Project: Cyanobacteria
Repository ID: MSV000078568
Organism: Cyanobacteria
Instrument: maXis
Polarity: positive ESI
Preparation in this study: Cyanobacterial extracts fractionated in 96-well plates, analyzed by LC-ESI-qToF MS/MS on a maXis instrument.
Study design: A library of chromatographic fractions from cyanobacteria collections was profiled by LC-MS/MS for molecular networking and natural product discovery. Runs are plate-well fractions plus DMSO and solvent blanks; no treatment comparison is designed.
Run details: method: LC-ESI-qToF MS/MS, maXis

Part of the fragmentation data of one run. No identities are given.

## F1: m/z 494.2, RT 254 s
Major (>25%) | 494.2
Minor (<25%) | 492.2	383.1	233.0	480.2	437.1	333.9	140.1	487.8	280.9	291.0	370.3	227.0	418.0	159.0	252.1	471.2	410.8	418.9	204.1	301.2	258.9	322.1	478.2

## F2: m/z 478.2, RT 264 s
Major (>25%) | 478.2
Minor (<25%) | 476.2	121.1	434.3	369.0	286.8	362.0	394.0	276.9	420.3	108.3	406.0	441.0	205.1	442.3	476.4	259.2	350.9	443.3	302.9	432.9

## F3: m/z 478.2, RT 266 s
Major (>25%) | 478.2
Minor (<25%) | 476.2	293.1	370.9	272.9	248.5	378.1	110.1	143.0	366.6	394.4	355.0	143.1	263.6	366.9	391.9	376.0	403.9	475.9	379.8

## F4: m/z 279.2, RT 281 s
Major (>25%) | 279.2
Minor (<25%) | 277.2	234.2	52.7	241.1	277.3	121.8	180.1	245.6	180.0	219.2	233.1	141.0	99.1	174.9	243.0	135.2	151.1	249.1	133.1	277.1	268.8	168.8	165.9	197.1	263.1	162.4	279.1

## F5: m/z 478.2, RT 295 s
Major (>25%) | 478.2
Minor (<25%) | 442.3	476.2	432.2	256.0	443.1	279.2	448.2	163.0	385.2	205.3	409.0	222.0	290.8	394.1	403.9	478.0	126.0	206.2	370.1	462.3	478.2	137.1	443.3	279.1	377.2	460.2

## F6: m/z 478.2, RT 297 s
Major (>25%) | 478.2
Minor (<25%) | 442.2	478.2	476.2	279.2	476.2	232.1	140.1	248.9	475.3	324.9	366.9	398.9	382.2	109.1	445.6	432.9	476.3	408.2	227.0	461.2	389.1	193.2	369.9	443.3	204.0	417.1	478.0

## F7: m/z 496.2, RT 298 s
Major (>25%) | 496.2	494.2
Minor (<25%) | 466.5	473.8	473.2	342.9	478.2	398.8	493.9	135.5	226.9	406.1	430.9	476.9	431.1	496.3	480.2	481.2	363.2	278.2

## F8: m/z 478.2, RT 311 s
Major (>25%) | 478.2
Minor (<25%) | 476.7

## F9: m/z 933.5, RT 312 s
Major (>25%) | 478.2	480.2
Minor (<25%) | 479.2	481.2

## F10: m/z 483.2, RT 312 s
Major (>25%) | 480.2	481.2

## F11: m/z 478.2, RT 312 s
Major (>25%) | 478.2
Minor (<25%) | 476.2	475.7	476.7	475.2

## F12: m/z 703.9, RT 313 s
Major (>25%) | 475.2	476.2	475.7	476.7	477.2
Minor (<25%) | 477.7	424.2	494.2	370.2	703.8	426.2	456.2	432.2	438.2	478.2	433.2	440.2	388.2	462.2	256.6	247.6	200.0	219.1	434.2	425.2	458.2	248.1	274.2

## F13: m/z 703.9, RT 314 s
Major (>25%) | 475.2	476.2	475.7	476.7	477.2
Minor (<25%) | 703.8	424.2	426.2	494.2	438.2	477.7	458.2	456.3	425.2	440.2	434.2	388.2	164.1	478.2	410.2	432.2	247.6	462.2	439.2	427.2	444.2	496.2	256.6

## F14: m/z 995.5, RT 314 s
Major (>25%) | 540.2	478.2	438.2	542.2	494.2
Minor (<25%) | 432.2	496.2	541.2	440.2	433.2	495.2	480.2	479.2	546.2	456.2	439.2	538.2	476.2	434.2	543.2	457.2	392.2	498.2	410.2	544.2	497.2	313.2	448.2

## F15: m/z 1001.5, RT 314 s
Major (>25%) | 478.2	480.2
Minor (<25%) | 479.2	481.2	434.2	542.2	546.2	440.2	540.2	543.2	438.2	496.2

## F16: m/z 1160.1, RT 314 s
Major (>25%) | 476.2	475.2	475.7	702.8	476.7	703.8	704.3	703.3	477.2
Minor (<25%) | 704.8	477.7	705.3	494.2	456.3	931.5	931.0	932.0	705.8	478.2	457.3	932.5	933.5	426.2	479.2	480.2	458.3	930.4	933.0

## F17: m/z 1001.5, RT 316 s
Major (>25%) | 478.2	480.2	479.2
Minor (<25%) | 542.2	546.2	543.2	481.2	540.2	440.2	496.2	494.2	495.2	439.2	541.2	441.2

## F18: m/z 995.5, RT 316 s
Major (>25%) | 540.2	478.2	494.2	438.2	495.2
Minor (<25%) | 541.2	542.2	496.2	432.2	440.2	433.2	439.2	434.2	479.2	456.2	543.2	546.2	420.2	458.2	512.2	441.2	950.5	369.2	429.2	457.2	159.0	481.2	448.2

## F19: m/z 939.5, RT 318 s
Major (>25%) | 480.2	478.2	479.2	481.2
Minor (<25%) | 482.2

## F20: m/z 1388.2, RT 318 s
Major (>25%) | 475.2	476.2	475.7	476.7
Minor (<25%) | 477.2	703.8	704.3	703.4	702.8	932.5	704.8	931.5	477.7	932.0	705.3	931.0	933.0	930.5	933.5

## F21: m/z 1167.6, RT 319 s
Major (>25%) | 711.8	483.2	456.3	424.2	712.3	510.2	484.2	712.8	513.2	710.8	711.3	484.7	420.3	512.2	713.3	713.8	511.2	483.7	455.2	485.2	467.2	714.3	714.8
Minor (<25%) | 457.2	458.3	515.2	518.2	459.2

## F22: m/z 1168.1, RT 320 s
Major (>25%) | 711.8	424.2	713.3	510.2	484.2	712.3	483.2	710.8	711.3	456.2	515.2	712.8	483.7	513.2	485.2	484.7	713.8	455.2	420.3	457.3	477.2
Minor (<25%) | 512.2	458.3	426.2	482.2	514.2	314.1	714.3

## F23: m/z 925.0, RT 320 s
Major (>25%) | 456.3	475.2	424.2	475.7	702.8	703.3	457.3	922.0
Minor (<25%) | 426.2	476.2	458.2	425.2	923.0	696.4	438.2	703.8	494.2	473.3	478.2	695.8	467.2	466.2	695.4	494.2	432.2	459.2	694.9	696.9

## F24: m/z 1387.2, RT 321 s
Major (>25%) | 475.2	476.2	475.7	476.7	703.8
Minor (<25%) | 702.8	703.4	477.2	704.3	932.0	704.8	933.0	931.5	932.5	705.3	931.0	477.7	930.5	933.5	494.2	478.2	496.2

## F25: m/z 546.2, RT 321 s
Major (>25%) | 478.2	479.2
Minor (<25%) | 480.2	481.2	475.2	456.2	482.2	481.2	465.2	466.3	136.1	300.2	495.2	499.2	461.2	500.7	197.1	478.5	502.2	452.2	498.2	363.2	458.2	496.2	500.2	468.2	526.2	494.2

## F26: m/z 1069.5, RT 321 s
Major (>25%) | 478.2	479.2	480.2
Minor (<25%) | 481.2	482.2	608.2	494.2	612.2	111.7	612.8	610.2	164.9	356.0	616.2	818.3	564.2	588.2	532.1	433.2	438.2	563.2	590.2	614.1	408.2	434.2	513.2	618.1	479.1

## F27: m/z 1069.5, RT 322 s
Major (>25%) | 478.2	480.2
Minor (<25%) | 479.2	610.2	612.2	481.2	494.1	284.0	563.2	482.2	467.8	608.2	247.9	620.1	478.3	568.2	612.1	511.2	460.2	510.2	617.2	722.0	249.2	549.1	987.5	564.2	611.2

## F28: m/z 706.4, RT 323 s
Major (>25%) | 475.2	476.2	475.7	476.7	424.2
Minor (<25%) | 477.2	703.8	432.2	494.2	477.7	426.2	456.3	704.3	704.8	438.2	479.2	294.2	374.2	256.6	370.2	439.2	457.3	388.2	703.3	477.2	482.7	410.1	368.2

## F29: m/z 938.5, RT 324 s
Major (>25%) | 478.2	480.2	479.2	481.2
Minor (<25%) | 482.2

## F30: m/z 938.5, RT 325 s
Major (>25%) | 480.2	478.2	479.2
Minor (<25%) | 481.2	482.2

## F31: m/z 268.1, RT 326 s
Major (>25%) | 247.6	229.6	257.6	256.6	238.6	248.1	231.6	257.1	249.1
Minor (<25%) | 230.1	240.6	222.6	213.6	248.6	200.6	210.6	230.6	258.1	241.1	235.1	256.0	221.0	198.6	210.1	176.6	225.1	233.6	201.1

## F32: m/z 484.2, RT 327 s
Major (>25%) | 481.2	482.2
Minor (<25%) | 388.3	484.2	420.3	482.2	456.3	427.2	252.0	295.1	443.3	250.1	421.3	457.2	475.7	313.1	333.5	482.5	237.0	404.2	422.3	482.0	484.1	424.2	180.0	189.0	448.9	467.2

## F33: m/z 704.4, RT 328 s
Major (>25%) | 475.2	475.7	476.2	476.7	477.2
Minor (<25%) | 165.1	432.2	478.2	462.2	496.2	439.2	440.2	164.1	424.2	427.7	303.1	496.2	232.6	476.8	479.2	170.1	258.6	233.6	448.2	342.2	497.2	256.6	462.2

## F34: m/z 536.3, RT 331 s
Major (>25%) | 536.3	494.2
Minor (<25%) | 438.2	432.2	199.1	312.2	479.2	533.3	154.0	239.2	280.1	201.1	428.8	345.2	413.9	157.2	446.2	369.2	510.2	203.0	270.1	280.2	398.1	260.0	342.2	458.2	294.2	480.2

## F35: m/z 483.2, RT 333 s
Major (>25%) | 480.2	481.2

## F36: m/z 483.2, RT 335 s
Major (>25%) | 480.2	481.2

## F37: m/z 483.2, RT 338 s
Major (>25%) | 480.2	481.2

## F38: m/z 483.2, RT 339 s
Major (>25%) | 480.2	481.2

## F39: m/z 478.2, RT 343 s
Major (>25%) | 478.2

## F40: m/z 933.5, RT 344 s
Major (>25%) | 478.2	479.2	480.2
Minor (<25%) | 481.2

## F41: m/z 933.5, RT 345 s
Major (>25%) | 478.2	480.2	479.2
Minor (<25%) | 481.2

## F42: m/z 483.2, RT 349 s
Major (>25%) | 480.2	481.2

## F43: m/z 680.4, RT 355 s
Major (>25%) | 680.3
Minor (<25%) | 581.3	582.3	482.2	580.3	466.2	478.2	535.3	536.3	367.2	268.1	584.3	368.2	479.2	495.3	583.3	608.3	405.2	484.2	224.9	521.8	623.0	494.2	528.7	273.2	451.3	618.0	227.1

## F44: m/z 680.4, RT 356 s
Major (>25%) | 680.4	581.3
Minor (<25%) | 482.2	582.3	483.2	535.3	478.2	466.2	649.7	306.2	448.2	607.8	648.8	367.2	434.9	489.6	628.4	334.2	680.5	249.1	339.2	438.2	161.9	634.3	665.6	580.3	609.1	631.9

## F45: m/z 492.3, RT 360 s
Major (>25%) | 492.2
Minor (<25%) | 398.9	457.3	288.9	382.7	424.9	410.6	453.8	382.0	430.1	453.1	343.2	292.9	390.1	159.0	414.9	462.2	310.9	383.9	424.2	82.7	358.1	456.6

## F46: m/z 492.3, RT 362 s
Major (>25%) | 492.2
Minor (<25%) | 341.8	430.9	354.9	166.0	404.1	490.7	428.3	288.9	492.1	318.0	416.1	362.9	406.7	490.1	174.1	460.2	289.9	365.3	439.0

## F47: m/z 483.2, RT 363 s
Major (>25%) | 480.2	481.2
Minor (<25%) | 170.0	455.2	443.2	232.9	350.9	477.2	146.9	189.2	364.2	456.3	215.1	370.9	479.5	481.1	230.1	453.3	483.3

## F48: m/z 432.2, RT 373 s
Major (>25%) | 432.2
Minor (<25%) | 226.9	432.4	432.2	264.9	363.1	432.1	432.3	200.1	282.9	303.0	432.5

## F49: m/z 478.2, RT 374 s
Major (>25%) | 478.2
Minor (<25%) | 167.0	177.1	444.6	475.9	476.4	330.9	468.1	475.4	230.9	404.2	430.8	464.8	475.3	301.2	316.0	445.0	457.0	442.3

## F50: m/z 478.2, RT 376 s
Major (>25%) | 478.2
Minor (<25%) | 397.9	344.9	175.0	194.1	250.1	262.9	441.7	476.2	173.1	389.9	280.1	326.9	450.2	477.9	183.0	203.0	363.2	189.2

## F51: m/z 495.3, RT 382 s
Major (>25%) | 492.2	493.2
Minor (<25%) | 463.8	495.3	419.2	492.3	195.1	328.1	468.7	289.9	401.2	437.2	495.3	495.0	226.9	350.9	431.1
